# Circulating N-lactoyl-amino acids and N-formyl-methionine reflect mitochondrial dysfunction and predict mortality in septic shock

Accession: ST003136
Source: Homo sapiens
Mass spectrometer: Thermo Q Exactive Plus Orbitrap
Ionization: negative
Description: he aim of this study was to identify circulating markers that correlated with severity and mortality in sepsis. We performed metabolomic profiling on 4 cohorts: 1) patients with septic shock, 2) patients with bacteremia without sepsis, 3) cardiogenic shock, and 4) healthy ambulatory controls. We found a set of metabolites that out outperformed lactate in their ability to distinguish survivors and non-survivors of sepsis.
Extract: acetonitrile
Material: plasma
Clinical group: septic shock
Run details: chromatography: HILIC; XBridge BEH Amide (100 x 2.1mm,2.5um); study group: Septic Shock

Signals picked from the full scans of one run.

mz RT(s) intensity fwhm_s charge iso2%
311.169 155 1.4e5 11 - -
343.995 155 1.4e5 9 - -
262.070 155 1.4e5 7 - -
200.986 155 1.3e5 14 - -
79.957 155 1.3e5 12 - -
351.156 155 1.3e5 14 - -
169.087 155 1.2e5 10 - -
215.092 155 1.2e5 13 - -
190.051 155 1.2e5 9 - -
138.020 155 1.1e5 15 - -
185.082 155 1.1e5 10 - -
253.217 155 1.1e5 8 - -
227.093 155 9.2e4 10 - -
339.200 155 9.1e4 11 - -
184.062 155 9.1e4 5 - -
430.199 155 9.0e4 8 - -
263.202 155 8.3e4 11 - -
497.276 155 8.1e4 14 - -
213.150 155 7.6e4 21 - -
263.023 155 6.1e4 7 - -
202.109 156 1.0e6 11 1 -
189.113 156 5.6e5 11 - -
103.015 156 5.1e5 10 - -
244.963 156 4.8e5 5 - -
112.986 156 4.8e5 9 - -
344.157 156 4.6e5 12 2 -
317.124 156 3.7e5 12 - -
383.128 156 3.0e5 8 - -
158.950 156 2.0e5 8 - -
323.019 156 2.0e5 15 - -
229.081 156 1.9e5 12 - -
327.154 156 1.8e5 8 - -
448.624 156 1.8e5 9 - -
115.945 156 1.8e5 12 - -
288.055 156 1.7e5 12 - -
131.035 156 1.5e5 15 - -
476.338 156 1.4e5 10 - -
271.166 156 1.3e5 14 - -
367.009 156 1.2e5 7 - -
589.303 156 1.1e5 21 - -
161.082 156 1.1e5 15 - -
450.168 156 1.1e5 7 - -
442.261 156 1.1e5 10 - -
255.115 156 1.1e5 8 - -
214.109 156 1.1e5 12 - -
477.323 156 7.6e4 6 - -
349.141 156 7.4e4 11 - -
467.211 156 7.3e4 8 - -
479.338 156 6.4e4 6 - -
411.670 157 1.1e6 8 1 -
331.176 157 1.0e6 11 1 -
327.096 157 8.1e5 9 1 -
116.050 157 7.8e5 9 - -
513.275 157 7.5e5 13 2 -
341.081 157 7.3e5 7 - -
263.078 157 6.5e5 12 - -
262.621 157 5.7e5 11 2 -
267.075 157 5.4e5 11 1 -
137.024 157 4.9e5 9 - -
162.023 157 3.4e5 13 - -
379.151 157 3.3e5 6 - -
97.030 157 2.8e5 12 - -
199.098 157 2.5e5 15 - -
87.005 157 2.4e5 7 - -
74.025 157 2.1e5 7 - -
279.614 157 2.1e5 14 - -
423.141 157 1.8e5 7 - -
625.360 157 1.4e5 13 - -
112.079 157 1.3e5 9 - -
143.035 157 1.3e5 14 - -
342.142 157 1.2e5 11 - -
232.101 157 1.2e5 11 - -
334.062 157 1.2e5 11 - -
591.355 157 1.2e5 8 - -
224.062 157 1.1e5 12 - -
343.070 157 1.1e5 9 - -
77.159 157 1.1e5 6 - -
589.339 157 1.1e5 12 - -
297.171 157 9.2e4 21 - -
655.069 157 9.0e4 15 - -
158.046 157 7.8e4 11 - -
199.007 157 7.7e4 15 - -
413.182 157 7.6e4 14 - -
126.020 157 6.1e4 20 - -
599.261 159 9.4e5 9 1 10
201.104 159 6.4e5 11 - -
133.051 159 3.8e5 32 - -
180.034 159 3.5e5 12 - -
429.195 159 3.4e5 12 - -
296.617 159 2.8e5 12 - -
166.051 159 2.7e5 12 - -
529.150 159 2.5e5 12 1 -
377.197 159 2.3e5 8 - -
717.343 159 2.3e5 8 1 -
71.014 159 2.3e5 11 - -
897.621 159 1.9e5 11 1 -
511.256 159 1.9e5 13 - -
218.031 159 1.8e5 13 - -
173.082 159 1.8e5 15 - -
531.309 159 1.8e5 6 - -
261.088 159 1.6e5 9 - -
325.185 159 1.6e5 8 - -
289.156 159 1.6e5 9 - -
193.071 159 1.4e5 14 - -
440.169 159 1.4e5 6 - -
482.295 159 1.4e5 6 - -
142.066 159 1.4e5 8 - -
521.204 159 1.3e5 7 - -
199.088 159 1.3e5 13 - -
262.113 159 1.2e5 12 - -
169.027 159 1.2e5 6 - -
194.068 159 1.1e5 8 - -
157.051 159 1.1e5 18 - -
102.020 159 1.0e5 10 - -
117.051 160 4.3e5 6 - -
716.390 160 3.9e5 22 1 -
122.976 160 3.4e5 36 - -
197.068 160 3.3e5 8 - -
225.077 160 3.3e5 9 - -
301.156 160 3.2e5 14 - -
114.020 160 3.2e5 22 - -
330.110 160 2.5e5 12 - -
116.035 160 2.0e5 8 - -
802.475 160 2.0e5 15 1 -
92.023 160 1.9e5 14 - -
197.032 160 1.9e5 14 - -
216.124 160 1.6e5 9 - -
692.392 160 1.4e5 8 - -
117.048 160 1.2e5 14 - -
118.041 160 1.1e5 15 - -
405.265 160 1.1e5 28 - -
112.004 160 1.1e5 9 - -
532.594 160 1.1e5 8 - -
137.036 160 1.1e5 12 - -
429.161 160 1.1e5 7 - -
267.091 160 1.0e5 14 - -
561.235 160 7.8e4 9 - -
244.968 161 7.1e5 7 - -
412.172 161 4.3e5 9 2 -
117.013 161 4.3e5 7 - -
219.124 161 3.7e5 13 - -
84.009 161 3.3e5 39 - -
250.108 161 3.1e5 11 - -
193.123 161 2.1e5 32 - -
208.062 161 1.8e5 14 - -
385.151 161 1.4e5 14 - -
387.076 161 1.3e5 7 - -
447.994 161 1.1e5 9 - -
577.277 161 1.1e5 9 - -
155.108 161 1.0e5 7 - -
638.241 161 9.6e4 16 - -
209.068 161 8.0e4 18 - -
473.701 161 8.0e4 6 - -
533.325 161 7.0e4 8 - -
315.164 161 6.8e4 7 - -
281.070 162 8.9e5 12 - -
117.051 162 6.4e5 11 - -
71.050 162 5.1e5 24 - -
283.067 162 2.8e5 13 - -
484.284 162 2.8e5 12 1 -
87.036 162 2.6e5 7 - -
281.176 162 1.8e5 12 - -
259.100 162 1.7e5 7 - -
87.014 162 1.4e5 14 - -
395.128 162 1.4e5 6 - -
164.002 162 1.4e5 15 - -
87.019 162 1.3e5 20 - -
105.019 162 1.0e5 15 - -
87.000 162 9.0e4 12 - -
367.966 162 8.5e4 14 - -
90.010 162 6.6e4 7 - -
167.066 162 6.2e4 33 - -
140.046 163 7.3e5 4 - -
117.060 163 6.4e5 22 - -
99.009 163 4.9e5 6 - -
117.098 163 4.1e5 8 - -
333.109 163 2.5e5 14 - -
122.037 163 1.1e5 13 - -
467.130 163 5.9e4 9 - -
117.051 164 6.4e5 8 - -
355.091 164 5.1e5 18 1 -
818.470 164 4.7e5 21 1 -
637.238 164 2.7e5 20 - -
739.319 164 2.1e5 9 1 -
405.132 164 2.0e5 24 - -
303.052 164 1.1e5 16 - -
117.037 164 1.0e5 15 - -
346.021 164 9.9e4 20 - -
166.027 164 9.2e4 11 - -
407.130 164 8.7e4 4 - -
718.465 164 7.5e4 12 - -
325.019 164 7.1e4 8 - -
242.108 164 6.7e4 6 - -
349.242 164 6.4e4 13 - -
336.120 164 5.6e4 6 - -
165.092 166 6.4e5 22 1 -
511.302 166 3.1e5 22 - -
503.179 166 2.7e5 11 1 -
243.104 166 2.4e5 11 - -
110.036 166 1.9e5 25 - -
211.048 166 1.8e5 19 - -
515.251 166 1.8e5 15 - -
282.073 166 1.5e5 9 - -
358.101 166 1.4e5 15 - -
639.314 166 9.5e4 18 - -
371.065 166 7.9e4 14 - -
558.305 166 6.7e4 9 - -
227.202 166 5.6e4 32 - -
633.351 166 5.3e4 12 - -
140.047 167 1.1e6 21 1 -
184.036 167 7.2e5 25 - -
308.089 167 3.6e5 18 1 -
197.022 167 1.7e5 8 - -
430.137 167 1.6e5 15 - -
195.030 167 1.4e5 25 - -
227.087 167 1.3e5 14 - -
293.055 167 1.2e5 9 - -
210.089 167 7.6e4 8 - -
199.019 167 6.6e4 5 - -
132.020 167 6.0e4 8 - -
111.082 167 5.8e4 22 - -
125.035 167 5.2e4 7 - -
345.019 168 5.3e5 22 - -
200.017 168 2.1e5 15 - -
407.146 168 1.3e5 9 - -
290.071 168 1.1e5 13 - -
283.987 168 9.1e4 9 - -
233.104 168 8.4e4 7 - -
258.992 168 7.5e4 12 - -
165.078 168 6.7e4 6 - -
496.208 168 6.1e4 6 - -
230.064 168 5.3e4 13 - -
191.108 168 5.1e4 26 - -
221.067 169 5.0e5 11 - -
197.007 169 3.7e5 15 - -
117.099 169 2.9e5 8 - -
169.012 169 2.2e5 20 - -
432.151 169 2.1e5 21 1 -
257.078 169 2.0e5 13 - -
495.205 169 1.1e5 11 - -
435.118 169 1.0e5 18 - -
512.306 169 9.8e4 18 - -
385.139 169 7.3e4 16 - -
249.061 169 7.2e4 11 - -
516.255 169 6.7e4 9 - -
145.025 169 6.2e4 13 - -
293.084 169 6.0e4 6 - -
117.052 170 5.9e5 14 - -
117.014 170 5.3e5 13 - -
282.048 170 4.4e5 29 - -
87.006 170 3.1e5 15 - -
87.007 170 2.8e5 13 - -
99.045 170 2.2e5 33 - -
172.022 170 7.1e4 15 - -
134.061 171 1.0e6 5 - -
155.071 171 1.6e5 35 - -
117.064 171 1.2e5 19 - -
235.119 171 9.9e4 14 - -
159.077 171 7.6e4 11 - -
330.071 171 7.4e4 18 - -
163.061 171 6.2e4 8 - -
284.044 171 5.7e4 8 - -
413.136 173 5.0e5 19 1 -
217.089 173 2.9e5 9 - -
637.350 173 2.9e5 12 1 -
300.040 173 2.0e5 29 - -
227.054 173 1.9e5 14 - -
434.136 173 9.7e4 11 - -
456.118 173 7.2e4 11 - -
117.052 174 7.4e5 18 - -
99.009 174 5.7e5 18 - -
117.097 174 4.9e5 12 - -
446.134 174 1.7e5 12 - -
558.198 174 1.5e5 14 - -
288.049 174 1.3e5 18 - -
363.156 174 1.3e5 18 - -
216.092 174 7.4e4 9 - -
118.062 174 7.0e4 17 - -
211.098 174 7.0e4 26 - -
128.035 175 2.7e5 26 - -
199.059 175 1.8e5 18 - -
117.070 175 1.6e5 7 - -
514.127 175 1.4e5 11 - -
117.043 175 1.0e5 12 - -
548.233 175 7.4e4 24 - -
124.040 175 6.6e4 26 - -
262.039 175 5.7e4 9 - -
117.061 176 2.8e5 20 - -
176.027 176 2.3e5 14 - -
125.024 176 2.0e5 21 - -
346.093 176 9.5e4 15 - -
627.365 176 8.5e4 14 - -
343.149 176 5.8e4 9 - -
296.114 176 5.8e4 9 - -
138.028 176 5.1e4 14 - -
220.017 177 6.6e5 13 1 34
177.974 177 1.5e5 14 - -
123.045 177 1.4e5 22 - -
757.272 177 1.1e5 14 - -
616.349 177 7.8e4 19 - -
370.135 177 6.9e4 17 - -
229.003 177 6.8e4 15 - -
448.281 177 6.5e4 7 - -
279.090 177 6.1e4 12 - -
412.217 177 5.7e4 8 - -
309.101 177 5.6e4 7 - -
178.043 179 3.9e5 12 - -
179.048 179 2.1e5 11 - -
91.040 179 1.6e5 9 - -
530.189 179 1.4e5 9 - -
147.030 179 1.3e5 39 - -
178.040 179 1.2e5 14 - -
187.044 179 8.1e4 15 - -
203.002 179 7.9e4 6 - -
154.000 179 6.8e4 8 - -
106.041 179 6.5e4 27 - -
554.199 179 5.2e4 11 - -
284.089 180 7.9e5 12 1 -
427.151 180 4.3e5 7 1 -
527.190 180 2.0e5 8 - -
178.129 180 1.8e5 9 - -
181.041 180 1.7e5 7 - -
695.359 180 8.1e4 9 - -
234.081 180 7.6e4 14 - -
281.083 180 6.3e4 6 - -
537.198 180 5.8e4 18 - -
125.061 180 5.6e4 12 - -
581.241 181 1.8e5 17 - -
449.133 181 1.7e5 8 - -
548.214 181 9.6e4 13 - -
281.090 181 6.9e4 20 - -
358.113 181 6.3e4 15 - -
467.302 181 6.1e4 20 - -
242.985 181 5.3e4 27 - -
407.129 181 5.3e4 6 - -
147.066 182 5.7e5 17 1 -
149.047 182 3.0e5 11 - -
341.110 182 2.5e5 11 - -
159.103 182 2.0e5 31 - -
551.214 182 8.4e4 6 - -
291.049 182 6.9e4 9 - -
758.276 182 5.9e4 13 - -
280.976 182 5.9e4 8 - -
460.148 182 5.4e4 8 - -
83.025 183 8.8e5 22 - -
344.157 183 2.2e5 12 - -
200.033 183 2.1e5 11 - -
178.131 183 1.7e5 15 - -
203.033 183 9.8e4 8 - -
99.007 183 8.2e4 12 - -
349.093 183 6.0e4 6 - -
360.109 184 4.0e5 16 - -
463.147 184 2.0e5 7 - -
260.054 184 1.4e5 12 - -
159.030 184 1.3e5 32 - -
92.026 184 1.2e5 27 - -
466.147 184 1.1e5 7 - -
134.047 184 1.1e5 25 - -
145.051 184 7.2e4 11 - -
131.067 184 5.2e4 6 - -
385.091 186 3.0e5 7 1 -
357.110 186 2.8e5 15 - -
135.012 186 2.5e5 12 - -
91.030 186 2.3e5 42 - -
382.091 186 1.8e5 7 - -
263.054 186 1.7e5 9 - -
268.059 186 1.3e5 5 - -
112.040 186 1.2e5 25 - -
266.028 186 1.1e5 6 - -
424.188 186 1.1e5 6 - -
333.146 186 1.1e5 7 - -
401.064 186 1.1e5 8 - -
379.092 186 1.0e5 8 - -
127.001 186 9.8e4 28 - -
240.197 186 8.9e4 8 - -
300.218 186 7.5e4 8 - -
263.029 186 7.2e4 5 - -
491.230 186 6.3e4 6 - -
171.067 186 5.4e4 8 - -
422.121 187 2.8e5 8 1 -
124.002 187 1.6e5 19 - -
344.208 187 1.4e5 11 - -
137.061 187 5.3e4 7 - -
236.010 188 2.9e5 5 - -
306.058 188 2.3e5 8 - -
239.009 189 6.2e5 7 - -
427.188 189 3.4e5 9 1 -
111.020 189 3.0e5 5 - -
241.006 189 1.8e5 7 - -
432.105 189 1.5e5 6 - -
407.281 189 9.3e4 22 - -
421.093 189 7.8e4 5 - -
284.187 189 7.3e4 11 - -
254.983 189 7.2e4 5 - -
411.105 189 6.7e4 6 - -
489.163 189 5.7e4 7 - -
527.243 190 2.1e5 6 1 44
195.087 190 1.7e5 8 - -
317.089 190 1.3e5 8 - -
220.065 192 2.1e5 13 - -
